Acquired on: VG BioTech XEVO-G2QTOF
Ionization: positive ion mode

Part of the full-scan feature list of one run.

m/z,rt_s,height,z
101.071,703,4.7e2,-
770.500,703,4.7e2,-
700.566,703,5.4e2,1
789.480,703,3.5e2,-
658.419,703,3.9e2,-
146.979,703,3.5e2,-
848.573,704,7.3e2,-
698.444,704,6.4e2,-
726.488,704,6.3e2,-
753.381,704,3.6e2,-
769.479,704,1.0e3,-
307.227,704,7.8e2,-
567.445,704,5.8e2,-
727.477,704,4.2e2,-
729.504,704,3.4e2,-
848.586,704,9.7e2,-
501.358,704,7.3e2,-
612.501,704,6.6e2,1
567.438,704,6.5e2,-
726.473,704,5.6e2,-
739.474,704,5.3e2,-
817.557,704,4.8e2,-
700.552,704,3.4e2,-
741.345,704,8.5e2,1
767.514,704,5.9e2,-
742.341,704,4.0e2,-
589.401,704,3.9e2,-
726.461,704,3.6e2,-
790.558,704,3.5e2,-
769.494,704,8.3e2,-
541.386,704,5.5e2,-
461.316,704,4.8e2,-
587.462,704,9.7e2,1
781.382,704,6.4e2,-
335.254,704,6.3e2,1
686.437,704,4.9e2,-
849.586,704,4.1e2,-
789.469,704,3.7e2,-
835.571,704,4.7e2,-
761.408,704,4.0e2,-
